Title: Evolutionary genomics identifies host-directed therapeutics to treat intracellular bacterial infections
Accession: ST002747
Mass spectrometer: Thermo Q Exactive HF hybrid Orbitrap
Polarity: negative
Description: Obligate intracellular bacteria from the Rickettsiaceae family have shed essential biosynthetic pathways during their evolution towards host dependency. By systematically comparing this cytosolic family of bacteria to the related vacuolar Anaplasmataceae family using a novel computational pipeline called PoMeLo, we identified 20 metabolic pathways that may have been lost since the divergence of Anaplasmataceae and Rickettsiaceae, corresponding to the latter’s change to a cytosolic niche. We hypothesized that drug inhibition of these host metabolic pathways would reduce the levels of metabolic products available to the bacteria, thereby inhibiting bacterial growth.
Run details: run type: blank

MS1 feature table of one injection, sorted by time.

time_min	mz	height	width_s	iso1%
7.78	926.508	6.8e4	4	-
7.78	831.567	6.5e4	5	-
7.79	289.087	6.6e4	26	-
7.79	885.437	2.7e5	5	-
7.79	914.428	9.0e4	5	45
7.79	857.559	7.5e4	17	71
7.80	301.794	1.1e5	4	-
7.80	886.441	1.1e5	5	-
7.81	923.490	1.0e5	7	-
7.81	794.413	8.9e4	5	-
7.81	298.247	6.7e4	21	-
7.81	882.463	7.8e4	5	-
7.82	868.447	8.0e4	3	-
7.82	664.553	7.3e4	26	-
7.82	869.444	1.1e5	5	53
7.82	780.406	6.8e4	5	-
7.83	731.417	1.7e5	4	-
7.83	801.605	6.7e4	8	-
7.83	793.409	2.1e5	4	-
7.83	904.413	1.2e5	5	-
7.83	828.462	7.2e4	4	-
7.84	804.451	2.8e5	5	46
7.84	787.435	9.3e4	5	-
7.85	577.415	8.0e4	7	-
7.85	609.559	6.6e4	2	-
7.85	905.416	6.5e4	5	-
7.85	790.435	1.9e5	4	61
7.86	734.389	1.1e5	4	-
7.88	558.498	1.2e5	5	-
7.90	557.495	2.8e5	5	-
7.90	843.652	7.2e4	16	-
7.91	662.440	1.0e5	4	-
7.91	477.468	1.7e5	5	38
7.92	795.597	7.7e4	5	-
7.92	686.538	6.8e4	2	-
7.93	1340.320	8.3e4	5	67
7.93	243.953	6.7e4	5	-
7.94	867.427	1.2e5	5	31
7.94	1339.320	8.0e4	4	-
7.96	708.528	1.6e5	52	-
7.96	623.490	7.9e4	1	-
7.96	394.287	7.6e4	5	-
7.97	839.395	1.2e5	4	-
7.97	316.104	8.7e4	2	-
7.97	510.349	7.3e4	4	-
7.98	536.430	6.7e4	3	-
7.98	533.456	2.7e5	5	-
7.98	561.304	7.6e4	15	-
7.99	497.458	1.3e5	3	-
7.99	771.648	1.3e5	4	-
7.99	667.553	1.1e5	4	-
7.99	483.328	9.3e4	4	-
7.99	475.407	9.2e4	5	-
8.00	623.574	1.4e5	5	-
8.00	744.629	1.3e5	4	-
8.00	747.431	1.2e5	7	-
8.00	413.291	1.1e5	8	-
8.00	519.440	1.0e5	4	-
8.00	242.176	1.0e5	4	-
8.00	595.543	8.8e4	3	-
8.00	676.393	1.5e5	7	-
8.00	558.329	1.1e5	2	-
8.00	348.966	8.5e4	2	-
8.01	368.246	2.7e5	8	-
8.01	1060.581	1.7e5	5	75
8.01	774.366	1.6e5	4	-
8.01	337.311	1.6e5	6	-
8.01	768.674	1.5e5	3	-
8.01	379.156	1.1e5	3	-
8.01	821.644	1.1e5	4	-
8.01	715.622	1.1e5	3	-
8.01	634.346	9.3e4	8	-
8.02	393.295	2.8e5	7	-
8.02	777.594	2.8e5	6	-
8.02	353.200	2.7e5	5	-
8.02	445.221	2.4e5	5	-
8.02	814.314	2.2e5	5	-
8.02	507.376	2.1e5	12	-
8.02	374.273	1.7e5	6	-
8.02	365.267	1.6e5	7	-
8.02	407.187	1.6e5	3	-
8.02	858.418	1.5e5	2	-
8.02	379.280	1.4e5	6	-
8.02	256.083	1.3e5	8	-
8.02	865.447	1.3e5	3	-
8.02	239.129	1.2e5	7	-
8.02	782.570	1.1e5	6	-
8.03	1046.565	2.9e5	3	-
8.03	221.154	2.7e5	6	-
8.03	816.313	2.5e5	4	-
8.03	645.533	1.9e5	4	-
8.03	874.402	1.8e5	5	-
8.03	340.203	1.8e5	6	-
8.03	337.236	1.8e5	5	-
8.03	375.179	1.7e5	7	-
8.03	409.245	1.6e5	7	-
8.03	397.226	1.6e5	6	-
8.03	420.323	1.3e5	6	-
8.03	405.304	1.3e5	4	-
8.03	516.406	1.0e5	8	-
8.03	236.105	2.5e5	7	-
8.03	691.539	2.3e5	5	-
8.03	440.998	1.7e5	6	-
8.03	745.633	1.5e5	6	-
8.03	337.205	1.5e5	6	-
8.03	305.023	1.4e5	6	-
8.03	377.259	1.4e5	7	-
8.03	720.374	1.3e5	4	-
8.03	418.326	1.3e5	12	-
8.03	797.800	1.2e5	5	-
8.03	405.268	1.2e5	7	-
8.03	700.415	1.0e5	4	-
8.03	615.540	9.5e4	3	-
8.04	393.285	2.9e5	7	-
8.04	241.217	2.3e5	9	-
8.04	868.446	2.2e5	4	-
8.04	519.406	2.2e5	8	-
8.04	469.266	2.1e5	5	-
8.04	455.014	2.0e5	6	-
8.04	722.427	1.9e5	4	-
8.04	883.466	1.6e5	4	-
8.04	416.022	1.6e5	8	-
8.04	753.549	1.5e5	7	-
8.04	377.287	1.1e5	8	-
8.04	790.435	9.2e4	4	-
8.04	447.218	8.9e4	6	-
8.05	326.188	3.0e5	6	-
8.05	312.172	2.9e5	6	-
8.05	886.440	2.8e5	5	-
8.05	801.389	2.3e5	5	-
8.05	459.327	1.9e5	5	-
8.05	395.389	1.6e5	7	-
8.05	482.334	1.1e5	2	-
8.05	707.555	1.0e5	7	-
8.06	232.924	2.6e5	6	-
8.06	434.338	2.0e5	5	-
8.06	633.344	1.9e5	6	-
8.06	387.026	1.7e5	8	-
8.06	778.596	1.6e5	7	-
8.06	619.462	1.3e5	7	-
8.06	381.374	1.3e5	6	-
8.06	370.244	1.1e5	7	-
8.06	789.478	1.1e5	4	-
8.06	662.538	9.9e4	5	-
8.06	493.359	9.8e4	2	-
8.06	251.201	8.9e4	4	-
8.06	279.163	7.6e4	4	-
8.06	423.421	1.4e5	3	-
8.06	658.367	1.2e5	3	-
8.06	413.291	1.1e5	12	-
8.06	742.658	1.1e5	3	-
8.06	682.637	1.0e5	3	-
8.06	307.078	9.5e4	3	-
8.06	508.372	8.5e4	7	-
8.06	426.982	8.2e4	6	-
8.07	298.156	1.1e5	6	-
8.07	599.525	1.0e5	2	-
8.08	445.354	1.5e5	7	-
8.08	402.294	9.8e4	4	-
8.08	423.276	9.4e4	10	-
8.08	377.287	8.1e4	10	-
8.09	627.553	1.3e5	8	-
8.09	852.453	9.5e4	3	-
8.10	869.444	1.8e5	9	81
8.11	886.396	1.4e5	5	-
8.11	821.644	8.3e4	6	-
8.12	867.426	1.1e5	5	-
8.13	804.430	8.6e4	4	-
8.14	801.605	6.9e4	3	-
8.14	704.556	7.6e4	3	-
8.16	636.522	9.9e4	13	-
8.16	475.407	6.9e4	22	-
8.17	638.509	7.5e4	10	-
8.17	909.392	6.7e4	5	-
8.17	818.445	6.7e4	3	-
8.18	913.469	1.3e5	5	-
8.18	560.350	8.1e4	10	-
8.18	373.260	7.0e4	9	-
8.18	439.284	6.6e4	6	-
8.18	908.390	1.0e5	6	-
8.19	833.382	7.6e4	5	-
8.19	837.416	7.4e4	5	-
8.19	862.398	1.5e5	4	45
8.19	897.473	8.1e4	5	-
8.19	623.490	7.6e4	8	-
8.20	301.793	2.7e5	1	-
8.20	814.492	1.1e5	5	-
8.20	528.451	1.0e5	4	-
8.20	691.542	8.8e4	5	-
8.21	270.216	6.5e4	2	-
8.21	682.571	1.2e5	4	-
8.21	407.283	6.4e4	11	-
8.22	855.435	6.8e4	3	-
8.23	858.409	1.8e5	5	-
8.24	854.431	1.6e5	5	-
8.24	332.270	7.0e4	4	-
8.24	878.442	1.2e5	4	-
8.24	840.415	1.0e5	4	-
8.24	954.393	6.8e4	5	-
8.24	807.426	1.9e5	5	43
8.24	859.409	7.6e4	4	-
8.24	305.082	7.1e4	5	-
8.27	798.388	7.0e4	10	-
8.27	685.612	1.1e5	5	-
8.28	717.714	8.7e4	5	61
8.30	869.443	1.1e5	5	-
8.30	755.654	1.2e5	5	-
8.31	885.437	1.1e5	5	-
8.31	870.445	6.7e4	4	-
8.32	677.538	1.0e5	31	-
8.32	223.028	8.3e4	7	-
8.32	953.536	7.9e4	5	74
8.32	394.287	6.5e4	12	-
8.33	613.517	9.5e4	4	41
8.33	465.468	1.1e5	5	-
8.34	311.975	7.3e4	3	-
8.34	763.578	7.2e4	16	-
8.35	729.638	1.5e5	5	49
8.35	811.400	2.8e5	4	45
8.36	759.650	7.8e4	6	-
8.36	726.663	7.4e4	5	-
8.37	820.462	7.3e4	6	54
8.39	801.605	8.2e4	18	-
8.39	727.623	7.5e4	6	-
8.40	301.793	1.2e5	5	-
8.41	913.468	1.5e5	5	41
8.42	381.374	6.9e4	3	-
8.42	405.304	7.7e4	20	-
8.43	691.549	7.0e4	12	-
8.43	897.475	6.5e4	5	-
8.43	390.001	7.1e4	12	-
8.44	821.441	9.7e4	5	-
8.45	758.445	2.0e5	5	42
8.47	301.789	1.3e5	9	-
8.47	558.329	9.5e4	14	-
8.48	932.445	8.1e4	4	-
8.48	818.467	1.4e5	4	45
8.48	832.483	1.8e5	5	52
8.48	333.280	8.1e4	3	-
8.50	762.420	7.3e4	5	-
8.51	914.428	6.5e4	4	-
8.52	586.328	6.9e4	20	-
8.53	843.652	9.0e4	30	-
8.54	301.795	1.1e5	2	-
8.54	873.612	8.4e4	6	-
8.54	243.953	8.4e4	5	-
8.55	869.442	8.7e4	5	-
8.57	831.566	8.3e4	3	-
8.58	919.603	6.8e4	2	-
8.59	672.417	7.3e4	19	-
8.59	699.627	7.0e4	4	-
8.60	375.985	9.1e4	14	-
8.60	799.680	6.7e4	4	-
8.61	867.426	8.1e4	4	71
8.61	640.525	9.5e4	13	-
8.61	368.361	7.1e4	9	-
8.62	439.284	8.1e4	3	-
8.62	398.291	7.4e4	19	-
8.62	497.168	6.9e4	15	-
8.63	937.705	9.6e4	3	-
8.63	505.499	9.5e4	4	-
8.63	611.490	7.9e4	5	-
8.63	337.205	6.7e4	7	-
8.64	913.469	2.4e5	4	45
8.64	658.368	7.7e4	6	-
8.64	353.216	7.3e4	4	-
8.64	332.270	7.1e4	5	-
8.64	896.478	6.9e4	5	-
8.65	266.151	1.2e5	9	-
8.65	331.000	8.5e4	6	-
8.65	821.643	8.3e4	6	-
8.65	483.328	8.0e4	4	-
8.65	465.325	1.4e5	8	-
8.65	706.557	1.3e5	4	-
8.65	416.022	1.2e5	9	-
8.65	852.608	1.2e5	10	-
8.65	842.346	1.1e5	5	-
8.65	311.296	1.1e5	8	-
8.65	405.304	1.1e5	2	-
8.65	910.493	9.6e4	3	-
8.65	394.288	9.3e4	6	-
8.65	390.295	7.2e4	11	-
8.65	824.985	7.1e4	4	-
8.66	377.259	1.0e5	5	-
8.66	383.175	7.5e4	9	-
8.67	375.275	1.4e5	11	-
8.67	305.023	1.2e5	11	-
8.67	377.287	1.1e5	12	-
8.67	339.327	1.1e5	4	-
8.67	676.393	1.0e5	14	-
8.67	493.359	1.0e5	8	-
8.67	700.415	8.6e4	4	-
8.67	528.451	7.4e4	6	-
8.67	301.786	1.7e5	6	-
8.67	337.236	1.6e5	3	-
8.67	902.434	1.2e5	6	-
8.67	844.344	1.2e5	5	-
8.67	747.431	1.0e5	5	-
8.67	328.168	8.7e4	4	-
8.68	1074.596	1.4e5	5	-
8.68	806.628	1.3e5	6	-
8.68	773.664	1.3e5	5	-
8.68	763.578	1.2e5	8	-
8.68	379.280	1.2e5	9	-
8.68	572.472	1.1e5	3	-
8.68	327.180	8.9e4	4	-
8.68	691.542	8.8e4	2	-
8.69	353.200	1.8e5	8	-
8.69	561.487	1.7e5	4	-
8.69	445.222	1.4e5	7	-
8.69	338.197	1.1e5	6	-
8.69	770.688	9.2e4	4	-
8.69	789.478	8.4e4	6	-
8.69	298.247	8.1e4	9	-
8.69	313.165	7.7e4	11	-
8.69	469.029	6.6e4	5	-
8.69	1088.611	1.2e5	6	-
8.69	381.374	1.2e5	5	-
8.69	370.244	1.1e5	8	-
8.69	711.627	9.4e4	5	-
8.69	483.329	8.5e4	3	-
8.70	508.374	8.5e4	3	-
8.70	373.260	7.9e4	3	-
8.70	933.727	7.9e4	5	-
8.70	298.156	7.7e4	23	-
8.70	223.028	6.8e4	3	-
8.70	914.427	9.7e4	3	-
8.70	361.126	7.2e4	7	-
8.71	835.457	2.6e5	4	44
8.72	897.473	9.7e4	4	-
8.72	441.322	9.0e4	5	-
8.75	802.607	7.6e4	5	-
8.76	760.580	1.5e5	6	54
8.76	473.243	7.3e4	9	-
8.77	971.645	7.2e4	5	-
8.77	295.264	6.7e4	18	-
8.77	941.500	1.0e5	2	-
8.78	874.615	7.5e4	4	-
8.78	839.431	2.8e5	6	50
8.78	623.574	7.7e4	18	-
8.78	347.151	6.7e4	4	-
8.79	890.429	8.2e4	4	-
8.79	325.017	7.7e4	6	-
8.79	849.634	7.2e4	5	-
8.79	389.274	9.9e4	4	-
8.79	421.203	7.6e4	19	-
8.79	586.328	7.5e4	13	-
8.79	529.387	7.0e4	5	-
8.79	936.420	6.8e4	3	-
8.80	689.537	9.9e4	10	-
8.80	561.304	9.4e4	9	-
8.80	402.294	8.6e4	15	-
8.80	377.259	6.5e4	2	-
8.81	708.528	1.1e5	26	-
8.81	668.557	6.7e4	2	-
8.81	440.310	6.5e4	4	-
8.82	850.641	6.8e4	14	-
8.83	831.566	1.1e5	31	-
8.83	885.437	2.4e5	4	-
8.83	971.646	6.7e4	1	-
8.84	789.478	8.7e4	2	-
8.84	920.604	7.8e4	5	-
8.85	301.796	9.3e4	3	-
8.85	886.441	9.0e4	5	-
8.86	882.463	7.4e4	4	-
8.87	835.457	1.1e5	4	-
8.88	971.645	6.9e4	8	-
8.89	853.610	6.8e4	14	-
8.89	713.643	1.3e5	4	41
8.89	913.470	7.8e4	4	-
8.89	310.284	6.8e4	16	-
8.90	783.685	9.8e4	5	46
8.92	801.605	1.1e5	24	-
8.92	759.762	7.7e4	5	-
8.92	627.552	9.8e4	50	-
8.93	754.695	8.1e4	4	-
8.93	407.284	7.0e4	5	-
8.94	758.673	8.0e4	7	-
8.94	717.571	6.6e4	15	-
8.95	885.438	6.6e4	3	-
8.96	634.507	7.7e4	19	-
8.96	757.669	2.1e5	6	-
8.97	839.431	1.8e5	5	44
8.97	919.603	1.0e5	5	-
8.98	641.549	7.0e4	3	-
8.98	426.982	6.6e4	12	-
8.98	755.654	8.6e4	5	-
8.98	787.680	6.8e4	6	-
8.99	640.525	8.5e4	16	-
9.01	825.620	7.4e4	9	-
9.01	328.237	6.9e4	6	-
9.01	301.794	1.1e5	3	-
9.02	439.284	7.5e4	9	-
9.03	301.789	1.4e5	3	-
9.03	786.476	9.0e4	5	-
9.03	915.692	6.9e4	13	-
9.04	860.513	9.1e4	5	-
9.04	467.305	7.1e4	13	-
9.05	308.268	9.8e4	8	-
9.05	846.499	6.6e4	4	-
